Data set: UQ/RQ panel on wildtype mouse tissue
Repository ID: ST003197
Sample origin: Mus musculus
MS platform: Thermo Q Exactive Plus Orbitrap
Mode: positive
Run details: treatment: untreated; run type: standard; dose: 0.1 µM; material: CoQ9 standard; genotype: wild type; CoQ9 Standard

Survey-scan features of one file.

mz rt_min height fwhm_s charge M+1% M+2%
621.5 5.04 4.5e4 6 1 34 -
610.6 5.07 3.6e5 6 1 43 -
638.7 5.08 1.1e5 10 1 41 8
652.6 5.08 5.1e4 10 1 43 14
701.4 5.10 4.2e5 3 - - -
610.6 5.10 3.2e5 5 1 49 -
701.4 5.13 5.1e5 7 1 47 20
612.6 5.13 7.4e4 6 1 43 -
630.6 5.13 4.5e4 12 1 14 -
604.6 5.14 7.9e4 2 - - -
611.6 5.15 1.0e5 4 - - -
980.3 5.20 4.9e4 39 - - -
603.5 5.24 9.0e4 22 - - -
701.4 5.27 4.3e5 2 - - -
684.2 5.29 1.1e5 2 - - -
701.4 5.30 4.4e5 14 1 49 16
612.6 5.30 6.2e4 9 - - -
681.5 5.31 6.5e4 3 - - -
981.3 5.31 4.9e4 38 - - -
688.2 5.32 7.6e4 2 - - -
638.7 5.32 6.9e4 2 - - -
639.7 5.35 4.6e4 5 - - -
684.2 5.36 2.0e6 3 1 53 -
685.2 5.36 1.3e6 3 - - -
686.2 5.36 1.1e6 4 1 4 21
687.2 5.36 4.9e5 4 1 46 14
705.1 5.37 2.5e5 4 1 60 -
707.1 5.37 1.5e5 4 1 44 24
684.2 5.38 1.9e6 4 1 55 -
664.5 5.38 2.6e5 17 - - -
631.6 5.40 7.9e4 7 1 41 -
702.4 5.41 1.9e5 5 - - -
600.5 5.42 1.3e5 4 - - -
601.5 5.42 8.2e4 5 1 26 -
628.4 5.43 1.6e5 3 1 12 20
629.4 5.43 7.2e4 5 1 44 -
615.6 5.44 6.5e5 12 1 44 9
702.4 5.44 1.9e5 11 - - -
686.4 5.44 1.4e5 60 - - -
631.6 5.44 8.4e4 7 - - -
638.7 5.45 1.2e5 9 1 49 9
612.6 5.45 5.5e4 4 - - -
628.4 5.46 1.3e5 6 1 14 23
699.6 5.46 5.0e4 2 - - -
709.5 5.46 4.6e4 2 - - -
699.6 5.50 8.8e4 4 1 49 -
721.6 5.50 5.1e4 6 1 39 -
631.6 5.52 4.5e4 6 - - -
615.6 5.53 3.2e5 5 - - -
616.6 5.57 7.0e4 2 - - -
701.4 5.64 4.0e5 16 1 46 18
612.6 5.64 7.2e4 9 - - -
603.5 5.64 6.9e4 7 - - -
681.5 5.64 6.3e4 7 - - -
681.5 5.66 6.5e4 15 - - -
664.5 5.70 2.2e5 22 - - -
612.6 5.70 6.4e4 6 - - -
709.5 5.74 4.8e4 202 - - -
702.4 5.79 1.7e5 9 - - -
612.6 5.82 5.9e4 8 - - -
702.4 5.85 1.7e5 4 - - -
701.4 5.88 3.7e5 9 1 42 -
615.6 5.90 7.1e4 29 - - -
701.4 5.96 3.2e5 6 - - -
760.2 5.97 2.1e5 3 1 72 -
612.6 6.01 5.8e4 3 - - -
681.5 6.01 5.6e4 25 - - -
663.5 6.02 3.3e5 2 1 56 -
702.4 6.02 1.8e5 6 1 43 -
603.5 6.02 6.7e4 23 - - -
760.2 6.04 5.1e5 6 1 49 24
779.2 6.04 1.4e5 4 1 72 -
758.2 6.05 8.2e5 7 1 75 -
781.2 6.05 8.9e4 6 1 59 27
663.5 6.07 3.1e5 8 - - -
641.6 6.08 5.6e4 6 - - -
641.6 6.11 5.9e4 7 - - -
702.4 6.13 1.5e5 11 - - -
640.6 6.14 1.5e5 34 - - -
680.5 6.20 9.9e4 4 - - -
610.6 6.20 8.0e4 12 1 42 -
663.5 6.21 3.1e5 3 1 54 -
668.6 6.23 1.8e5 7 - - -
663.5 6.26 3.0e5 8 - - -
612.6 6.26 5.9e4 11 - - -
702.4 6.27 1.4e5 4 1 45 -
668.6 6.30 2.1e5 5 - - -
702.4 6.30 1.4e5 7 1 45 -
610.6 6.31 7.5e4 15 - - -
668.6 6.34 2.1e5 6 1 47 -
685.4 6.36 2.4e5 4 - - -
603.5 6.36 7.3e4 21 - - -
612.6 6.36 6.3e4 9 1 47 -
681.5 6.36 5.6e4 18 - - -
701.4 6.38 3.4e5 10 - - -
663.5 6.39 2.7e5 4 1 11 -
696.7 6.40 7.6e4 4 1 42 -
664.5 6.41 1.2e5 2 - - -
663.5 6.43 3.1e5 5 1 10 -
702.4 6.43 1.5e5 6 - - -
638.6 6.43 1.3e5 11 - - -
641.6 6.43 4.4e4 4 - - -
668.6 6.47 2.0e5 4 - - -
702.4 6.47 1.5e5 18 1 37 -
686.4 6.47 1.1e5 21 1 5 -
612.6 6.47 6.4e4 5 - - -
663.5 6.51 2.7e5 5 - - -
612.6 6.51 6.6e4 7 - - -
663.5 6.54 2.5e5 8 - - -
610.6 6.54 6.7e4 4 1 46 -
697.7 6.56 6.7e4 11 - - -
680.5 6.57 8.2e4 3 - - -
668.6 6.60 2.4e5 7 - - -
610.6 6.61 7.8e4 3 - - -
638.6 6.64 1.8e5 5 1 51 -
669.6 6.64 1.1e5 17 1 27 -
701.4 6.66 2.8e5 4 - - -
666.7 6.66 9.5e4 2 1 42 -
697.7 6.66 8.8e4 6 - - -
603.5 6.66 6.5e4 14 - - -
664.6 6.67 1.3e5 4 1 19 -
663.5 6.68 2.8e5 14 1 19 9
638.6 6.68 2.2e5 4 1 40 -
612.6 6.68 6.6e4 15 1 47 -
615.6 6.68 5.5e4 38 - - -
681.5 6.68 4.6e4 9 - - -
701.4 6.69 3.3e5 6 - - -
697.7 6.72 1.1e5 4 1 29 5
696.7 6.74 2.4e5 17 1 47 13
667.6 6.75 5.3e4 12 - - -
620.4 6.77 4.7e4 49 - - -
701.4 6.78 2.8e5 4 1 44 20
685.4 6.78 2.2e5 9 - - -
603.5 6.78 7.6e4 6 - - -
881.7 6.78 6.4e4 182 - - -
686.4 6.85 7.9e4 7 - - -
879.6 6.87 1.0e5 24 1 64 -
680.5 6.88 8.4e4 4 - - -
603.5 6.88 5.4e4 6 - - -
663.5 6.90 2.1e5 6 - - -
702.4 6.90 9.9e4 9 - - -
832.2 6.92 1.8e5 3 - - -
666.6 6.93 1.5e5 19 1 49 -
668.6 6.93 5.1e4 7 - - -
685.4 6.94 1.6e5 14 - - -
686.4 6.97 7.4e4 12 - - -
663.5 6.98 2.2e5 3 1 3 -
680.5 6.98 8.1e4 7 - - -
853.2 6.98 8.0e4 9 1 79 -
612.6 6.98 7.0e4 9 1 41 -
832.2 7.00 4.7e5 7 1 79 1
834.2 7.00 3.3e5 10 1 54 25
855.2 7.00 6.4e4 9 1 59 -
612.6 7.01 4.9e4 2 - - -
833.2 7.03 3.7e5 7 1 2 -
663.5 7.04 2.3e5 6 - - -
702.4 7.04 1.1e5 6 - - -
663.5 7.11 2.0e5 3 - - -
833.3 7.11 1.3e5 2 - - -
615.6 7.11 4.4e4 4 - - -
685.4 7.12 1.7e5 12 - - -
702.4 7.12 1.0e5 7 - - -
663.5 7.23 2.4e5 4 - - -
702.4 7.23 1.2e5 4 - - -
680.5 7.23 8.8e4 17 - - -
612.6 7.23 7.6e4 8 1 49 -
685.4 7.25 1.6e5 20 1 50 -
702.4 7.28 9.8e4 16 - - -
603.5 7.34 7.0e4 36 - - -
612.6 7.34 5.5e4 4 - - -
680.5 7.38 7.4e4 4 - - -
612.6 7.38 5.7e4 2 - - -
664.5 7.40 1.1e5 2 - - -
680.5 7.42 8.3e4 4 - - -
612.6 7.42 5.4e4 4 - - -
680.5 7.49 8.0e4 4 - - -
686.4 7.49 6.9e4 23 - - -
603.5 7.58 6.4e4 16 - - -
663.5 7.60 2.1e5 4 - - -
685.4 7.60 1.6e5 6 - - -
702.4 7.60 9.2e4 9 - - -
668.6 7.60 5.0e4 15 - - -
702.4 7.66 8.8e4 7 - - -
680.5 7.71 7.8e4 4 - - -
663.5 7.75 1.9e5 9 - - -
612.6 7.75 5.1e4 2 - - -
685.5 7.76 1.2e5 3 1 44 -
663.5 7.77 1.8e5 6 1 3 -
680.5 7.77 7.6e4 14 - - -
612.6 7.81 6.1e4 9 1 50 -
663.5 7.82 1.9e5 13 - - -
685.4 7.97 1.1e5 6 - - -
680.5 7.98 7.6e4 17 - - -
685.4 8.01 1.2e5 3 1 48 -
702.4 8.01 7.4e4 4 - - -
603.5 8.01 7.1e4 14 - - -
612.6 8.01 6.4e4 6 - - -
612.6 8.02 5.4e4 2 1 41 -
663.5 8.03 1.5e5 1 1 4 -
702.4 8.04 6.7e4 2 - - -
663.5 8.08 1.6e5 1 - - -
663.5 8.09 1.8e5 1 - - -
685.4 8.09 1.3e5 1 1 47 4
603.5 8.09 6.8e4 8 - - -
702.4 8.10 8.1e4 3 - - -
663.5 8.10 1.7e5 2 - - -
664.5 8.13 9.6e4 1 - - -
702.4 8.15 7.5e4 1 - - -
685.4 8.15 1.4e5 3 1 46 4
612.6 8.15 6.7e4 1 - - -
612.6 8.18 6.5e4 2 - - -
686.4 8.19 5.0e4 3 - - -
685.4 8.20 1.1e5 2 - - -
612.6 8.20 5.3e4 1 - - -
663.5 8.20 1.7e5 3 - - -
906.3 8.22 1.4e5 5 - - -
680.5 8.23 6.1e4 1 - - -
906.3 8.24 1.3e5 1 - - -
603.5 8.24 6.5e4 5 1 40 -
701.4 8.24 1.7e5 4 - - -
913.7 8.24 7.3e4 242 - - -
612.6 8.24 6.5e4 3 1 42 24
686.4 8.25 5.7e4 2 - - -
908.3 8.26 1.3e5 6 - - -
685.4 8.27 1.2e5 2 - - -
603.5 8.27 5.9e4 1 - - -
927.2 8.27 4.4e4 12 1 88 -
906.3 8.27 1.8e5 8 1 84 -
663.5 8.27 1.7e5 5 - - -
680.5 8.27 7.2e4 6 - - -
701.4 8.28 1.5e5 0 - - -
701.4 8.29 1.6e5 2 1 45 6
686.4 8.29 5.6e4 4 - - -
615.6 8.29 5.6e4 6 - - -
612.6 8.31 5.9e4 3 1 41 -
701.4 8.31 1.4e5 1 - - -
685.4 8.31 1.2e5 2 - - -
663.5 8.34 1.4e5 1 - - -
685.5 8.36 8.4e4 1 - - -
612.6 8.36 6.2e4 2 1 49 -
686.5 8.37 5.1e4 1 - - -
612.6 8.39 5.7e4 3 - - -
663.5 8.39 1.4e5 1 - - -
615.6 8.40 5.7e4 4 - - -
686.4 8.42 5.7e4 4 - - -
615.6 8.44 5.4e4 3 - - -
701.4 8.44 1.5e5 1 - - -
603.5 8.44 7.5e4 6 - - -
685.5 8.45 8.9e4 1 - - -
612.6 8.45 6.2e4 2 - - -
664.5 8.46 8.4e4 1 - - -
680.5 8.46 7.5e4 4 - - -
685.5 8.47 9.7e4 1 - - -
615.6 8.48 5.2e4 1 1 13 13
685.5 8.50 1.0e5 1 1 51 -
620.4 8.53 4.5e4 17 - - -
615.6 8.54 5.4e4 3 - - -
612.6 8.56 6.5e4 2 1 41 -
663.5 8.57 1.4e5 1 1 4 -
702.4 8.58 6.9e4 3 - - -
686.4 8.58 5.7e4 3 - - -
615.6 8.58 5.4e4 3 - - -
612.6 8.60 5.2e4 1 - - -
701.4 8.61 1.4e5 2 - - -
685.4 8.61 1.1e5 3 - - -
883.7 8.61 9.2e4 179 - - -
603.5 8.61 6.4e4 8 1 51 7
612.6 8.61 6.2e4 2 1 53 -
908.7 8.61 5.6e4 26 - - -
664.5 8.64 8.4e4 1 - - -
615.6 8.65 5.7e4 9 - - -
612.6 8.65 4.8e4 1 - - -
702.4 8.65 6.7e4 6 1 12 15
612.6 8.66 6.5e4 1 1 39 -
612.6 8.69 5.5e4 1 1 44 28
685.4 8.69 1.2e5 4 1 43 -
612.6 8.70 5.1e4 2 - - -
612.6 8.73 5.3e4 1 - - -
685.4 8.73 1.2e5 2 - - -
702.4 8.73 6.6e4 4 - - -
663.5 8.73 1.6e5 3 - - -
612.6 8.76 5.2e4 2 1 53 -
701.4 8.81 1.5e5 6 1 44 5
663.5 8.81 1.5e5 2 - - -
685.4 8.81 1.2e5 5 1 46 -
664.5 8.82 9.1e4 1 - - -
612.6 8.84 6.5e4 2 - - -
603.5 8.86 7.1e4 5 - - -
612.6 8.86 6.5e4 1 - - -
702.4 8.87 6.5e4 4 1 11 -
686.4 8.87 5.2e4 1 - - -
620.4 8.87 4.4e4 6 - - -
612.6 8.89 5.8e4 1 - - -
664.5 8.90 7.6e4 1 - - -
701.4 8.90 1.1e5 1 - - -
612.6 8.91 5.9e4 2 - - -
612.6 8.94 6.2e4 2 - - -
603.5 8.95 7.1e4 5 - - -
686.4 8.95 5.3e4 7 - - -
620.4 8.95 4.4e4 21 - - -
615.6 8.95 6.2e4 4 - - -
612.6 8.95 5.9e4 1 1 40 -
685.4 8.97 1.2e5 4 - - -
680.5 8.97 6.4e4 16 - - -
615.6 8.97 5.8e4 1 - - -
615.6 9.00 5.3e4 2 - - -
603.5 9.01 5.7e4 1 - - -
910.7 9.06 9.4e4 237 - - -
868.7 9.06 4.6e4 31 - - -
612.6 9.07 6.7e4 4 1 39 -
603.5 9.07 7.9e4 12 - - -
663.5 9.11 1.1e5 1 - - -
680.5 9.15 6.2e4 13 - - -
685.4 9.15 1.2e5 12 1 46 -
612.6 9.15 6.7e4 3 1 45 -
614.6 9.15 5.7e4 3 1 6 7
612.6 9.17 6.9e4 2 - - -
685.5 9.20 7.1e4 1 - - -
615.6 9.21 5.9e4 3 - - -
612.6 9.21 6.4e4 3 1 44 -
686.4 9.21 5.1e4 4 - - -
663.5 9.23 1.5e5 1 - - -
603.5 9.23 6.3e4 3 - - -
612.6 9.23 6.1e4 1 - - -
663.5 9.25 1.3e5 1 - - -
612.6 9.26 5.1e4 1 1 45 -
612.6 9.27 5.3e4 0 - - -
612.6 9.27 5.6e4 1 - - -
612.6 9.29 5.2e4 1 - - -
663.5 9.31 1.5e5 6 - - -
702.4 9.31 6.6e4 4 1 10 -
686.4 9.31 4.8e4 5 - - -
680.5 9.33 5.9e4 3 - - -
702.4 9.34 5.9e4 5 1 11 -
685.4 9.36 1.0e5 4 - - -
615.6 9.36 5.8e4 2 - - -
612.6 9.38 6.9e4 2 - - -
686.4 9.38 4.5e4 2 - - -
680.5 9.38 5.4e4 1 - - -
615.5 9.39 4.8e4 1 - - -
615.6 9.39 5.4e4 1 - - -
612.6 9.40 5.6e4 1 1 54 -
612.6 9.42 6.7e4 2 - - -
701.4 9.43 1.1e5 1 - - -
680.5 9.43 6.0e4 11 - - -
686.4 9.44 4.9e4 1 - - -
612.6 9.45 6.2e4 1 1 46 -
686.4 9.46 4.6e4 8 - - -
701.4 9.48 8.8e4 1 - - -
664.5 9.50 7.7e4 1 - - -
603.5 9.51 7.7e4 5 - - -
612.6 9.51 6.6e4 1 1 45 21
612.6 9.54 5.4e4 2 1 47 -
680.5 9.57 5.8e4 1 - - -
612.6 9.57 6.1e4 3 1 39 -
686.4 9.58 4.5e4 1 - - -
612.6 9.64 7.9e4 1 1 34 25
893.7 9.64 1.8e5 151 1 59 -
895.7 9.64 1.7e5 246 1 55 -
909.7 9.64 1.6e5 225 - - -
911.7 9.64 1.5e5 151 1 58 -
663.5 9.64 1.5e5 16 - - -
701.4 9.64 1.3e5 2 1 44 -
919.7 9.64 1.3e5 66 - - -
921.7 9.64 1.2e5 59 1 57 -
685.4 9.64 1.2e5 13 1 43 -
891.7 9.64 9.7e4 67 - - -
937.7 9.64 9.4e4 292 1 52 -
935.7 9.64 9.4e4 67 - - -
897.7 9.64 9.2e4 67 1 54 -
867.7 9.64 9.0e4 292 1 62 -
917.7 9.64 8.7e4 107 1 61 -
603.5 9.64 8.6e4 9 1 35 -
869.7 9.64 8.0e4 316 1 55 -
933.7 9.64 7.6e4 151 - - -
923.8 9.64 7.3e4 25 - - -
885.7 9.64 7.0e4 59 - - -
908.7 9.64 6.3e4 41 - - -
915.7 9.64 5.8e4 15 - - -
865.7 9.64 5.8e4 67 - - -
884.7 9.64 5.7e4 237 - - -
939.7 9.64 5.7e4 56 - - -
931.7 9.64 5.1e4 17 - - -
905.7 9.64 4.8e4 15 - - -
889.7 9.64 4.5e4 69 - - -
612.6 9.65 6.2e4 1 1 43 -
680.5 9.65 6.0e4 4 - - -
612.6 9.66 5.5e4 1 1 51 -
615.6 9.66 4.8e4 1 - - -
680.5 9.68 4.7e4 1 - - -
612.6 9.68 6.6e4 2 - - -
615.6 9.69 7.1e4 2 1 49 9
603.5 9.70 5.2e4 1 1 46 -
911.7 9.71 4.6e4 1 - - -
603.5 9.72 4.8e4 3 - - -
895.7 9.72 4.4e4 1 - - -
632.8 9.72 5.0e4 2 1 49 -
663.5 9.73 5.0e4 1 1 21 28
760.6 9.74 7.8e4 2 - - -
663.5 9.74 6.8e4 3 1 61 -
